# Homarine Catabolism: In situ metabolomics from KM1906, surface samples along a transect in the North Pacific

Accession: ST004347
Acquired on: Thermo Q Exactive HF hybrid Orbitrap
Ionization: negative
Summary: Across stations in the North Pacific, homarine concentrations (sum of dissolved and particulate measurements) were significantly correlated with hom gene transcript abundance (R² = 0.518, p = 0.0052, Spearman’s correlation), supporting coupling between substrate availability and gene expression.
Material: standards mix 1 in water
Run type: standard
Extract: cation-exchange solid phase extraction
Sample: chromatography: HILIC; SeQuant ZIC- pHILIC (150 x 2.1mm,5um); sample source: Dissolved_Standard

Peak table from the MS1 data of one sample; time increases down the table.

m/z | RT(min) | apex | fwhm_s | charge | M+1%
311.169 | 15.78 | 6.9e4 | 32 | - | -
376.858 | 15.78 | 6.6e4 | 6 | - | -
128.034 | 15.78 | 5.6e4 | 7 | - | -
226.875 | 15.79 | 1.1e5 | 23 | - | -
212.017 | 15.79 | 1.1e5 | 41 | - | -
389.833 | 15.79 | 8.4e4 | 28 | - | -
61.036 | 15.79 | 6.7e4 | 12 | - | -
289.950 | 15.79 | 6.3e4 | 8 | - | -
199.097 | 15.79 | 5.5e4 | 6 | - | -
227.041 | 15.81 | 1.1e5 | 46 | - | -
156.996 | 15.81 | 8.5e4 | 25 | - | -
124.003 | 15.81 | 7.5e4 | 6 | - | -
310.902 | 15.81 | 6.3e4 | 10 | - | -
235.122 | 15.81 | 6.1e4 | 6 | - | -
185.009 | 15.81 | 5.4e4 | 12 | - | -
328.925 | 15.82 | 7.6e4 | 9 | - | -
473.283 | 15.84 | 8.4e4 | 40 | - | -
61.001 | 15.85 | 2.1e5 | 6 | - | -
216.853 | 15.87 | 1.5e5 | 39 | - | -
320.896 | 15.87 | 9.8e4 | 23 | - | -
227.046 | 15.87 | 9.3e4 | 10 | - | -
88.047 | 15.87 | 7.2e4 | 15 | - | -
113.060 | 15.87 | 6.6e4 | 18 | - | -
414.876 | 15.87 | 5.2e4 | 6 | - | -
339.200 | 15.89 | 7.2e4 | 20 | - | -
91.029 | 15.90 | 4.1e5 | 4 | - | -
96.976 | 15.90 | 3.5e5 | 11 | - | -
145.051 | 15.90 | 3.0e5 | 4 | - | -
120.056 | 15.90 | 2.5e5 | 6 | - | -
131.035 | 15.90 | 2.3e5 | 6 | - | -
92.024 | 15.90 | 2.2e5 | 25 | - | -
130.040 | 15.90 | 1.9e5 | 11 | - | -
122.035 | 15.90 | 1.9e5 | 5 | - | -
107.024 | 15.90 | 1.7e5 | 6 | - | -
82.029 | 15.90 | 1.7e5 | 9 | - | -
95.024 | 15.90 | 1.5e5 | 7 | - | -
133.051 | 15.90 | 1.5e5 | 6 | - | -
82.040 | 15.90 | 1.2e5 | 18 | - | -
295.264 | 15.90 | 1.1e5 | 72 | - | -
173.045 | 15.90 | 1.0e5 | 6 | - | -
121.040 | 15.90 | 9.9e4 | 6 | - | -
65.997 | 15.90 | 8.9e4 | 6 | - | -
186.078 | 15.90 | 8.7e4 | 7 | - | -
169.123 | 15.90 | 7.6e4 | 11 | - | -
125.035 | 15.90 | 7.2e4 | 10 | - | -
162.066 | 15.90 | 6.6e4 | 11 | - | -
392.865 | 15.90 | 5.9e4 | 10 | - | -
141.091 | 15.90 | 5.3e4 | 9 | - | -
250.948 | 15.92 | 6.6e4 | 9 | - | -
168.963 | 15.92 | 5.7e4 | 8 | - | -
117.091 | 15.93 | 1.4e5 | 58 | - | -
299.259 | 15.95 | 9.5e4 | 27 | - | -
100.932 | 15.95 | 6.7e4 | 9 | - | -
259.023 | 15.95 | 6.5e4 | 17 | - | -
72.008 | 15.95 | 5.4e4 | 12 | - | -
61.027 | 15.95 | 5.2e4 | 11 | - | -
313.811 | 15.96 | 6.8e4 | 18 | - | -
144.975 | 15.96 | 5.3e4 | 8 | - | -
394.974 | 15.98 | 8.2e4 | 12 | - | -
185.118 | 15.99 | 7.0e4 | 28 | - | -
166.957 | 15.99 | 7.0e4 | 30 | - | -
120.971 | 15.99 | 6.9e4 | 8 | - | -
191.056 | 15.99 | 6.6e4 | 17 | - | -
189.040 | 15.99 | 6.4e4 | 7 | - | -
61.036 | 15.99 | 5.7e4 | 6 | - | -
203.869 | 16.01 | 8.9e4 | 33 | - | -
175.097 | 16.01 | 8.5e4 | 58 | - | -
125.899 | 16.01 | 6.8e4 | 11 | - | -
138.986 | 16.01 | 6.4e4 | 26 | - | -
138.970 | 16.02 | 7.2e4 | 13 | - | -
187.061 | 16.02 | 6.7e4 | 11 | - | -
124.051 | 16.04 | 7.0e4 | 6 | - | -
96.976 | 16.05 | 4.2e5 | 8 | - | -
161.092 | 16.05 | 2.3e5 | 35 | - | -
151.039 | 16.05 | 9.5e4 | 8 | - | -
131.993 | 16.05 | 8.4e4 | 9 | - | -
203.056 | 16.05 | 6.8e4 | 7 | - | -
210.991 | 16.07 | 1.2e5 | 16 | - | -
318.848 | 16.07 | 6.7e4 | 6 | - | -
177.040 | 16.07 | 6.7e4 | 30 | - | -
116.034 | 16.07 | 6.0e4 | 17 | - | -
109.040 | 16.09 | 3.3e5 | 7 | - | -
335.902 | 16.09 | 6.9e4 | 8 | - | -
169.123 | 16.09 | 5.7e4 | 6 | - | -
315.808 | 16.10 | 8.3e4 | 23 | - | -
176.895 | 16.10 | 7.5e4 | 21 | - | -
158.016 | 16.10 | 7.0e4 | 6 | - | -
199.097 | 16.10 | 6.9e4 | 6 | - | -
61.017 | 16.10 | 6.6e4 | 8 | - | -
119.034 | 16.10 | 6.3e4 | 30 | - | -
226.875 | 16.12 | 1.1e5 | 42 | - | -
131.082 | 16.12 | 9.6e4 | 28 | - | -
186.158 | 16.12 | 8.0e4 | 58 | - | -
118.941 | 16.12 | 5.6e4 | 11 | - | -
276.932 | 16.13 | 1.0e5 | 60 | - | -
93.017 | 16.13 | 6.6e4 | 45 | - | -
316.847 | 16.13 | 6.5e4 | 8 | - | -
118.998 | 16.13 | 5.6e4 | 13 | - | -
392.864 | 16.13 | 5.3e4 | 7 | - | -
209.009 | 16.15 | 2.6e5 | 15 | - | -
61.009 | 16.16 | 5.4e4 | 6 | - | -
139.937 | 16.18 | 3.8e5 | 48 | - | -
172.970 | 16.18 | 8.7e4 | 19 | - | -
237.124 | 16.18 | 7.2e4 | 9 | - | -
72.008 | 16.19 | 6.6e4 | 6 | - | -
88.003 | 16.19 | 5.5e4 | 6 | - | -
175.097 | 16.21 | 7.3e4 | 35 | - | -
201.113 | 16.21 | 7.3e4 | 24 | - | -
318.848 | 16.21 | 6.6e4 | 6 | - | -
121.051 | 16.22 | 2.6e5 | 17 | - | -
150.066 | 16.22 | 1.7e5 | 19 | - | -
61.017 | 16.22 | 1.3e5 | 17 | - | -
186.078 | 16.22 | 1.2e5 | 29 | - | -
144.056 | 16.22 | 1.1e5 | 8 | - | -
162.066 | 16.22 | 1.0e5 | 20 | - | -
177.077 | 16.22 | 9.8e4 | 34 | - | -
116.079 | 16.22 | 8.5e4 | 98 | - | -
92.024 | 16.24 | 3.2e5 | 8 | - | -
82.029 | 16.24 | 3.0e5 | 6 | - | -
65.013 | 16.24 | 3.0e5 | 8 | - | -
136.051 | 16.24 | 2.6e5 | 8 | - | -
134.035 | 16.24 | 2.3e5 | 19 | - | -
66.009 | 16.24 | 2.3e5 | 8 | - | -
110.035 | 16.24 | 1.9e5 | 11 | - | -
123.055 | 16.24 | 1.7e5 | 18 | - | -
82.040 | 16.24 | 1.6e5 | 18 | - | -
81.045 | 16.24 | 1.6e5 | 20 | - | -
65.997 | 16.24 | 1.3e5 | 18 | - | -
108.019 | 16.24 | 1.1e5 | 12 | - | -
69.008 | 16.24 | 1.1e5 | 5 | - | -
111.019 | 16.24 | 9.9e4 | 9 | - | -
154.959 | 16.24 | 9.8e4 | 90 | - | -
93.008 | 16.24 | 9.6e4 | 25 | - | -
74.024 | 16.24 | 9.0e4 | 6 | - | -
351.861 | 16.24 | 8.0e4 | 23 | - | -
97.040 | 16.24 | 7.9e4 | 22 | - | -
159.011 | 16.24 | 6.4e4 | 18 | - | -
192.911 | 16.25 | 2.8e5 | 88 | - | -
298.914 | 16.25 | 1.5e5 | 135 | - | -
118.008 | 16.25 | 6.7e4 | 6 | - | -
376.857 | 16.25 | 6.0e4 | 13 | - | -
191.056 | 16.27 | 5.6e4 | 15 | - | -
99.019 | 16.27 | 5.6e4 | 5 | - | -
145.051 | 16.28 | 3.2e5 | 19 | - | -
148.051 | 16.28 | 2.4e5 | 20 | - | -
120.056 | 16.28 | 2.2e5 | 20 | - | -
131.035 | 16.28 | 1.9e5 | 16 | - | -
105.045 | 16.28 | 1.9e5 | 17 | - | -
270.939 | 16.28 | 9.1e4 | 39 | - | -
149.046 | 16.28 | 9.0e4 | 12 | - | -
257.925 | 16.28 | 7.3e4 | 42 | - | -
128.034 | 16.28 | 6.3e4 | 19 | - | -
146.035 | 16.28 | 6.2e4 | 6 | - | -
414.876 | 16.28 | 5.4e4 | 5 | - | -
68.013 | 16.30 | 2.7e5 | 9 | - | -
118.040 | 16.30 | 1.8e5 | 34 | - | -
137.035 | 16.30 | 8.1e4 | 12 | - | -
201.113 | 16.30 | 7.7e4 | 38 | - | -
299.259 | 16.30 | 7.1e4 | 24 | - | -
185.081 | 16.30 | 6.9e4 | 24 | - | -
120.971 | 16.30 | 6.1e4 | 11 | - | -
151.039 | 16.30 | 5.5e4 | 7 | - | -
163.062 | 16.32 | 2.0e5 | 19 | - | -
358.881 | 16.32 | 1.2e5 | 43 | - | -
125.899 | 16.32 | 5.5e4 | 8 | - | -
96.976 | 16.33 | 4.2e5 | 8 | - | -
169.123 | 16.33 | 8.2e4 | 11 | - | -
125.035 | 16.33 | 7.6e4 | 10 | - | -
339.200 | 16.35 | 8.1e4 | 28 | - | -
311.169 | 16.35 | 6.3e4 | 17 | - | -
141.000 | 16.36 | 2.4e5 | 34 | - | -
212.018 | 16.36 | 1.4e5 | 59 | - | -
133.040 | 16.36 | 6.3e4 | 7 | - | -
227.129 | 16.36 | 6.0e4 | 4 | - | -
92.049 | 16.38 | 2.9e5 | 211 | - | -
133.051 | 16.38 | 1.3e5 | 21 | - | -
205.867 | 16.38 | 9.6e4 | 121 | - | -
116.024 | 16.38 | 7.0e4 | 10 | - | -
99.925 | 16.39 | 2.7e5 | 26 | - | -
111.936 | 16.39 | 1.9e5 | 42 | - | -
130.040 | 16.39 | 1.5e5 | 20 | - | -
227.046 | 16.39 | 1.1e5 | 29 | - | -
90.009 | 16.39 | 1.0e5 | 27 | - | -
112.998 | 16.39 | 8.6e4 | 17 | - | -
113.060 | 16.39 | 7.3e4 | 12 | - | -
166.957 | 16.39 | 7.0e4 | 11 | - | -
215.128 | 16.39 | 6.0e4 | 8 | - | -
61.001 | 16.41 | 3.0e5 | 21 | - | -
175.024 | 16.41 | 6.5e4 | 6 | - | -
310.902 | 16.41 | 6.4e4 | 6 | - | -
82.029 | 16.42 | 2.3e5 | 11 | - | -
146.072 | 16.42 | 7.7e4 | 17 | - | -
100.003 | 16.42 | 6.3e4 | 9 | - | -
96.056 | 16.42 | 5.8e4 | 6 | - | -
389.834 | 16.45 | 6.3e4 | 5 | - | -
74.024 | 16.45 | 5.6e4 | 13 | - | -
74.990 | 16.45 | 5.3e4 | 12 | - | -
66.009 | 16.47 | 1.1e5 | 5 | - | -
335.902 | 16.47 | 7.9e4 | 20 | - | -
146.024 | 16.47 | 7.8e4 | 56 | - | -
235.121 | 16.47 | 5.7e4 | 12 | - | -
72.008 | 16.47 | 5.5e4 | 18 | - | -
159.066 | 16.48 | 1.6e5 | 21 | - | -
95.024 | 16.48 | 1.3e5 | 5 | - | -
257.925 | 16.48 | 8.8e4 | 57 | - | -
121.040 | 16.48 | 8.4e4 | 18 | - | -
414.875 | 16.48 | 7.6e4 | 6 | - | -
134.046 | 16.48 | 6.7e4 | 6 | - | -
137.035 | 16.48 | 6.6e4 | 5 | - | -
283.630 | 16.48 | 6.3e4 | 26 | - | -
151.039 | 16.48 | 6.0e4 | 9 | - | -
203.128 | 16.48 | 5.7e4 | 9 | - | -
84.019 | 16.48 | 5.3e4 | 7 | - | -
96.976 | 16.50 | 4.2e5 | 36 | - | -
111.055 | 16.50 | 8.6e4 | 20 | - | -
99.019 | 16.50 | 7.5e4 | 6 | - | -
214.081 | 16.51 | 4.4e5 | 13 | - | -
158.016 | 16.51 | 5.6e4 | 12 | - | -
112.936 | 16.53 | 1.9e5 | 29 | - | -
210.991 | 16.55 | 1.0e5 | 17 | - | -
141.091 | 16.55 | 6.4e4 | 24 | - | -
185.081 | 16.55 | 5.8e4 | 13 | - | -
118.998 | 16.55 | 5.3e4 | 10 | - | -
141.000 | 16.56 | 1.9e5 | 19 | - | -
206.163 | 16.56 | 7.0e4 | 14 | - | -
119.034 | 16.56 | 7.0e4 | 18 | - | -
113.023 | 16.56 | 6.5e4 | 18 | - | -
328.925 | 16.58 | 8.2e4 | 18 | - | -
311.169 | 16.58 | 6.8e4 | 20 | - | -
217.108 | 16.58 | 6.7e4 | 13 | - | -
113.060 | 16.58 | 5.5e4 | 10 | - | -
131.035 | 16.59 | 2.2e5 | 6 | - | -
105.045 | 16.59 | 2.0e5 | 6 | - | -
130.040 | 16.59 | 1.8e5 | 5 | - | -
163.062 | 16.59 | 1.7e5 | 6 | - | -
147.066 | 16.59 | 1.1e5 | 9 | - | -
191.056 | 16.59 | 9.0e4 | 62 | - | -
145.051 | 16.61 | 3.7e5 | 4 | - | -
136.051 | 16.61 | 2.4e5 | 4 | - | -
122.035 | 16.61 | 2.3e5 | 6 | - | -
157.051 | 16.61 | 2.2e5 | 4 | - | -
148.051 | 16.61 | 2.0e5 | 4 | - | -
134.035 | 16.61 | 1.7e5 | 6 | - | -
159.067 | 16.61 | 1.7e5 | 5 | - | -
111.055 | 16.61 | 7.9e4 | 9 | - | -
201.077 | 16.61 | 6.9e4 | 19 | - | -
285.244 | 16.62 | 9.7e4 | 59 | - | -
138.970 | 16.62 | 8.5e4 | 19 | - | -
166.957 | 16.62 | 6.6e4 | 23 | - | -
138.987 | 16.62 | 5.4e4 | 10 | - | -
134.972 | 16.64 | 1.0e5 | 12 | - | -
299.259 | 16.64 | 7.9e4 | 19 | - | -
144.975 | 16.64 | 7.3e4 | 41 | - | -
196.910 | 16.64 | 6.4e4 | 8 | - | -
118.008 | 16.64 | 6.1e4 | 6 | - | -
132.029 | 16.64 | 5.8e4 | 17 | - | -
161.081 | 16.65 | 7.0e4 | 21 | - | -
203.056 | 16.67 | 7.7e4 | 8 | - | -
199.097 | 16.68 | 6.6e4 | 24 | - | -
110.939 | 16.70 | 1.3e5 | 41 | - | -
170.027 | 16.70 | 5.7e4 | 9 | - | -
63.961 | 16.70 | 5.5e4 | 15 | - | -
197.957 | 16.70 | 5.5e4 | 9 | - | -
189.113 | 16.71 | 5.7e4 | 9 | - | -
150.066 | 16.75 | 1.3e5 | 13 | - | -
173.045 | 16.75 | 6.4e4 | 6 | - | -
231.124 | 16.75 | 6.4e4 | 9 | - | -
389.834 | 16.75 | 6.2e4 | 22 | - | -
74.024 | 16.75 | 6.0e4 | 10 | - | -
61.001 | 16.76 | 2.6e5 | 11 | - | -
185.118 | 16.76 | 8.4e4 | 14 | - | -
249.977 | 16.76 | 6.6e4 | 6 | - | -
258.921 | 16.78 | 2.6e5 | 233 | - | -
250.948 | 16.79 | 7.7e4 | 41 | - | -
118.008 | 16.79 | 7.5e4 | 9 | - | -
241.002 | 16.79 | 5.5e4 | 7 | - | -
141.000 | 16.81 | 2.2e5 | 10 | - | -
138.941 | 16.81 | 1.2e5 | 80 | - | -
132.056 | 16.82 | 3.9e5 | 6 | - | -
145.051 | 16.82 | 3.0e5 | 10 | - | -
107.024 | 16.82 | 1.3e5 | 7 | - | -
110.035 | 16.82 | 1.2e5 | 11 | - | -
315.808 | 16.82 | 1.0e5 | 25 | - | -
125.035 | 16.82 | 8.8e4 | 4 | - | -
386.832 | 16.82 | 7.7e4 | 9 | - | -
159.011 | 16.82 | 7.1e4 | 23 | - | -
121.040 | 16.82 | 7.0e4 | 7 | - | -
89.990 | 16.82 | 5.4e4 | 7 | - | -
72.008 | 16.84 | 5.7e4 | 8 | - | -
235.121 | 16.84 | 5.6e4 | 6 | - | -
392.865 | 16.84 | 5.6e4 | 9 | - | -
131.035 | 16.85 | 1.3e5 | 5 | - | -
226.875 | 16.87 | 1.4e5 | 38 | - | -
177.040 | 16.87 | 7.8e4 | 11 | - | -
169.123 | 16.87 | 6.8e4 | 30 | - | -
100.039 | 16.87 | 5.7e4 | 16 | - | -
124.011 | 16.87 | 5.4e4 | 8 | - | -
259.921 | 16.88 | 6.0e4 | 12 | - | -
146.024 | 16.90 | 8.6e4 | 52 | - | -
111.019 | 16.90 | 6.5e4 | 16 | - | -
299.259 | 16.93 | 7.4e4 | 33 | - | -
224.930 | 16.95 | 7.3e4 | 43 | - | -
125.899 | 16.96 | 7.7e4 | 9 | - | -
386.833 | 16.96 | 6.8e4 | 10 | - | -
270.889 | 16.96 | 5.4e4 | 5 | - | -
61.001 | 16.98 | 3.2e5 | 52 | - | -
131.070 | 16.98 | 1.9e5 | 428 | - | -
212.132 | 16.98 | 1.4e5 | 39 | - | -
283.638 | 16.98 | 7.7e4 | 307 | - | -
112.998 | 16.98 | 6.8e4 | 38 | - | -
122.035 | 16.99 | 2.3e5 | 6 | - | -
311.169 | 16.99 | 1.1e5 | 16 | - | -
283.630 | 16.99 | 5.7e4 | 13 | - | -
118.998 | 16.99 | 5.6e4 | 25 | - | -
199.097 | 16.99 | 5.6e4 | 5 | - | -
134.046 | 16.99 | 5.5e4 | 9 | - | -
91.021 | 17.01 | 4.0e5 | 123 | - | -
226.875 | 17.01 | 1.3e5 | 12 | - | -
61.115 | 17.01 | 1.3e5 | 15 | - | -
102.063 | 17.01 | 8.0e4 | 13 | - | -
120.971 | 17.01 | 6.0e4 | 11 | - | -
113.060 | 17.01 | 5.6e4 | 19 | - | -
135.035 | 17.02 | 7.5e4 | 50 | - | -
88.003 | 17.02 | 6.5e4 | 6 | - | -
124.013 | 17.02 | 5.5e4 | 12 | - | -
141.000 | 17.04 | 2.3e5 | 35 | - | -
157.011 | 17.04 | 1.0e5 | 19 | - | -
148.112 | 17.04 | 9.6e4 | 11 | - | -
310.902 | 17.04 | 8.1e4 | 49 | - | -
203.128 | 17.05 | 6.5e4 | 14 | - | -
249.977 | 17.05 | 6.3e4 | 17 | - | -
96.976 | 17.07 | 4.1e5 | 23 | - | -
110.035 | 17.07 | 1.7e5 | 6 | - | -
137.035 | 17.07 | 1.5e5 | 6 | - | -
94.029 | 17.07 | 1.2e5 | 14 | - | -
74.024 | 17.07 | 8.2e4 | 6 | - | -
116.034 | 17.07 | 6.8e4 | 20 | - | -
148.051 | 17.08 | 4.8e5 | 6 | - | -
136.051 | 17.08 | 4.7e5 | 4 | - | -
92.024 | 17.08 | 4.3e5 | 6 | - | -
66.009 | 17.08 | 4.0e5 | 3 | - | -
122.035 | 17.08 | 4.0e5 | 4 | - | -
163.062 | 17.08 | 3.8e5 | 5 | - | -
134.035 | 17.08 | 3.6e5 | 6 | - | -
131.035 | 17.08 | 3.6e5 | 11 | - | -
130.040 | 17.08 | 3.1e5 | 7 | - | -
95.024 | 17.08 | 3.1e5 | 4 | - | -
82.029 | 17.08 | 3.1e5 | 6 | - | -
150.066 | 17.08 | 2.9e5 | 5 | - | -
159.067 | 17.08 | 2.8e5 | 7 | - | -
105.045 | 17.08 | 2.7e5 | 10 | - | -
107.024 | 17.08 | 2.7e5 | 5 | - | -
82.040 | 17.08 | 2.5e5 | 5 | - | -
157.051 | 17.08 | 2.4e5 | 8 | - | -
189.077 | 17.08 | 2.4e5 | 13 | - | -
133.051 | 17.08 | 2.4e5 | 8 | - | -
123.055 | 17.08 | 2.4e5 | 5 | - | -
90.009 | 17.08 | 2.3e5 | 6 | - | -
124.051 | 17.08 | 2.2e5 | 6 | - | -
111.055 | 17.08 | 2.2e5 | 5 | - | -
93.008 | 17.08 | 2.1e5 | 5 | - | -
111.019 | 17.08 | 2.0e5 | 5 | - | -
162.066 | 17.08 | 2.0e5 | 11 | - | -
108.019 | 17.08 | 1.9e5 | 6 | - | -
121.040 | 17.08 | 1.6e5 | 9 | - | -
138.066 | 17.08 | 1.6e5 | 10 | - | -
149.046 | 17.08 | 1.5e5 | 5 | - | -
177.077 | 17.08 | 1.3e5 | 11 | - | -
113.035 | 17.08 | 1.3e5 | 6 | - | -
135.055 | 17.08 | 1.2e5 | 7 | - | -
144.056 | 17.08 | 1.2e5 | 7 | - | -
125.035 | 17.08 | 1.1e5 | 18 | - | -
202.073 | 17.08 | 1.1e5 | 12 | - | -
152.046 | 17.08 | 1.1e5 | 5 | - | -
173.046 | 17.08 | 1.1e5 | 15 | - | -
99.019 | 17.08 | 1.0e5 | 8 | - | -
146.072 | 17.08 | 9.9e4 | 12 | - | -
172.062 | 17.08 | 9.3e4 | 7 | - | -
161.082 | 17.08 | 8.3e4 | 11 | - | -
108.056 | 17.08 | 8.2e4 | 5 | - | -
116.024 | 17.08 | 7.7e4 | 5 | - | -
198.078 | 17.08 | 7.2e4 | 6 | - | -
165.040 | 17.08 | 5.3e4 | 5 | - | -
228.932 | 17.10 | 1.0e5 | 29 | - | -
396.866 | 17.10 | 6.2e4 | 12 | - | -
214.080 | 17.11 | 3.9e5 | 8 | - | -
118.040 | 17.11 | 2.6e5 | 10 | - | -
155.946 | 17.11 | 7.5e4 | 13 | - | -
159.029 | 17.11 | 6.0e4 | 15 | - | -
155.107 | 17.11 | 5.8e4 | 9 | - | -
99.008 | 17.11 | 5.8e4 | 10 | - | -
339.200 | 17.14 | 6.5e4 | 12 | - | -
226.986 | 17.16 | 8.7e4 | 10 | - | -
189.040 | 17.16 | 7.6e4 | 29 | - | -
217.108 | 17.16 | 7.3e4 | 36 | - | -
138.987 | 17.16 | 5.8e4 | 9 | - | -
156.943 | 17.16 | 5.5e4 | 16 | - | -
414.876 | 17.18 | 9.5e4 | 21 | - | -
348.917 | 17.18 | 9.1e4 | 10 | - | -
318.848 | 17.18 | 7.1e4 | 11 | - | -
